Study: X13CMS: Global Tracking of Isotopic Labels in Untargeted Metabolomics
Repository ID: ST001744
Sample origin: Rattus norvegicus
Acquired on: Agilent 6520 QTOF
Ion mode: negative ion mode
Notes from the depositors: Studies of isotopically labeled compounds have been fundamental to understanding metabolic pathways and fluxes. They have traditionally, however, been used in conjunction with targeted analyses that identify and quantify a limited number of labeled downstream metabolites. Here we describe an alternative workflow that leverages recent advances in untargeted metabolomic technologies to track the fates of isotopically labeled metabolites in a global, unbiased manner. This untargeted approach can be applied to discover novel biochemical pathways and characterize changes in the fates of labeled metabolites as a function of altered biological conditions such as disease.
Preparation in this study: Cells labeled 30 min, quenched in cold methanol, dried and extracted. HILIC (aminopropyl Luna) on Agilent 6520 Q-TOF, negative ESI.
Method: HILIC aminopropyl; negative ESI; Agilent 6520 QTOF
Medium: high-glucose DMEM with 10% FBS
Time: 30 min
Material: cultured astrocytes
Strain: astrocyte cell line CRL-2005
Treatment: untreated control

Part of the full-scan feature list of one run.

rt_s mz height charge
1179 844.560 4.6e3 1
1179 933.497 3.4e3 -
1179 960.528 2.7e3 -
1179 987.560 2.5e3 -
1179 626.925 2.5e3 -
1179 1046.501 2.4e3 1
1180 402.937 5.9e3 -
1180 844.573 4.2e3 -
1180 790.570 4.1e3 -
1180 810.734 2.9e3 -
1180 645.621 2.6e3 -
1181 367.024 1.3e4 -
1181 1138.346 3.5e3 -
1181 701.647 3.3e3 1
1181 1078.403 3.2e3 -
1181 776.812 2.8e3 -
1181 749.806 2.8e3 -
1181 961.505 2.6e3 -
1181 931.554 2.5e3 -
1182 901.588 2.8e3 -
1183 900.548 4.4e3 -
1183 458.889 3.8e3 -
1183 755.700 3.0e3 -
1183 697.729 2.6e3 -
1184 287.019 5.8e3 -
1184 666.847 4.1e3 -
1184 783.683 3.2e3 -
1184 932.515 3.1e3 -
1184 698.676 3.0e3 -
1184 568.980 2.9e3 -
1184 929.591 2.6e3 -
1185 903.532 3.4e3 -
1185 960.541 3.0e3 -
1185 753.737 2.8e3 -
1185 813.671 2.7e3 -
1185 310.068 2.5e3 -
1186 344.979 7.2e3 -
1186 369.021 4.9e3 -
1186 841.667 3.1e3 -
1186 1072.558 3.0e3 -
1186 727.712 2.6e3 -
1186 1074.532 2.4e3 -
1187 843.634 3.1e3 -
1187 1018.547 2.9e3 -
1187 593.027 2.7e3 -
1187 989.534 2.7e3 -
1187 167.044 2.7e3 -
1187 811.712 2.6e3 -
1187 570.982 2.6e3 -
1188 400.934 6.1e3 -
1188 228.066 5.4e3 -
1188 784.675 3.5e3 -
1188 696.741 3.5e3 -
1188 638.781 2.6e3 -
1188 179.052 2.5e3 -
1189 147.065 8.8e3 -
1189 477.115 3.3e3 -
1189 756.667 3.0e3 -
1189 785.660 2.7e3 -
1189 748.855 2.6e3 -
1189 929.583 2.6e3 -
1190 842.676 4.2e3 -
1190 535.073 3.4e3 -
1190 550.932 2.9e3 -
1190 184.039 2.5e3 -
1191 342.979 1.0e4 -
1191 206.019 3.9e3 -
1191 777.843 3.1e3 -
1191 752.766 2.9e3 -
1191 988.539 2.7e3 -
1191 783.759 2.5e3 -
1192 722.812 1.2e4 -
1192 836.740 7.8e3 1
1192 666.849 5.3e3 -
1192 750.795 4.3e3 -
1192 954.651 4.1e3 -
1192 101.071 3.7e3 -
1192 839.725 3.7e3 -
1192 539.119 2.8e3 -
1192 897.686 2.7e3 -
1193 1006.779 6.4e3 -
1193 1016.584 5.1e3 -
1193 714.990 4.7e3 -
1193 886.872 2.9e3 -
1193 717.903 2.9e3 -
1193 1010.761 2.9e3 -
1193 807.816 2.7e3 -
1193 1122.697 2.5e3 -
1194 720.816 1.1e4 -
1194 490.979 4.6e3 -
1194 453.071 4.6e3 -
1194 751.788 4.3e3 -
1194 956.639 4.2e3 -
1194 692.832 3.8e3 -
1194 889.864 3.5e3 -
1194 666.685 3.3e3 -
1194 864.793 3.2e3 -
1194 1010.767 3.1e3 -
1194 958.605 3.0e3 -
1194 998.956 2.9e3 -
1195 662.856 1.4e4 -
1195 838.729 1.1e4 -
1195 511.026 3.9e3 -
1195 657.031 3.7e3 -
1195 1056.913 3.5e3 -
1195 691.835 3.4e3 -
1195 605.902 3.2e3 -
1195 109.040 2.8e3 -
1195 636.784 2.5e3 -
1195 1005.790 2.4e3 -
1196 544.943 1.4e4 1
1196 431.024 1.2e4 1
1196 778.777 9.6e3 1
1196 264.972 6.1e3 -
1196 781.766 3.9e3 -
1196 831.906 3.6e3 -
1196 805.841 3.6e3 -
1196 784.758 3.4e3 -
1196 947.826 3.2e3 -
1196 547.943 3.0e3 -
1196 695.760 2.8e3 -
1196 893.773 2.7e3 -
1196 1114.872 2.7e3 -
1196 513.025 2.6e3 -
1196 1174.828 2.4e3 -
1197 664.854 1.2e4 -
1197 782.760 7.4e3 -
1197 888.865 7.1e3 -
1197 772.948 6.9e3 1
1197 898.679 6.4e3 -
1197 724.795 6.3e3 1
1197 395.113 5.5e3 -
1197 1008.772 5.0e3 -
1197 608.892 4.2e3 -
1197 828.910 3.8e3 -
1197 655.033 3.8e3 -
1197 1058.911 3.5e3 -
1197 775.863 3.3e3 -
1197 808.758 2.9e3 -
1197 430.029 2.9e3 -
1197 902.674 2.5e3 -
1198 486.984 1.3e4 1
1198 602.900 1.0e4 1
1198 548.937 9.3e3 1
1198 896.690 7.1e3 -
1198 832.901 7.1e3 -
1198 663.857 4.8e3 -
1198 776.837 4.2e3 -
1198 770.949 4.2e3 1
1198 747.879 3.7e3 -
1198 712.990 3.7e3 -
1198 835.816 3.6e3 -
1198 746.878 3.6e3 -
1198 806.830 3.5e3 -
1198 1064.738 3.5e3 -
1198 748.868 3.2e3 1
1198 865.787 2.9e3 -
1198 597.075 2.8e3 -
1198 860.882 2.6e3 -
1198 753.743 2.5e3 -
1198 918.846 2.5e3 -
1198 833.856 2.4e3 -
1199 840.723 8.8e3 -
1199 721.815 5.2e3 -
1199 777.849 3.4e3 -
1199 804.838 3.4e3 -
1199 1066.732 3.2e3 -
1199 1116.872 3.1e3 -
1199 893.785 3.0e3 -
1199 1007.779 2.7e3 -
1199 802.918 2.5e3 -
1200 780.771 1.1e4 -
1200 606.896 1.1e4 -
1200 948.821 9.2e3 1
1200 890.861 7.6e3 -
1200 946.825 6.9e3 -
1200 660.858 6.7e3 -
1200 1012.608 5.7e3 -
1200 1004.787 4.6e3 -
1200 718.893 3.6e3 -
1200 693.827 3.4e3 -
1200 809.752 3.3e3 -
1200 1010.619 3.2e3 -
1200 749.795 3.1e3 -
1200 726.800 2.9e3 -
1200 845.567 2.7e3 -
1200 922.755 2.4e3 -
1201 488.982 1.3e4 -
1201 830.906 7.9e3 -
1201 291.128 5.2e3 -
1201 718.818 4.8e3 -
1201 892.836 4.2e3 -
1201 891.853 3.1e3 -
1201 863.807 2.9e3 -
1201 382.885 2.7e3 -
1201 1000.952 2.7e3 -
1201 380.889 9.1e3 -
1201 723.801 4.1e3 -
1201 952.751 2.8e3 -
1202 752.774 3.0e3 -
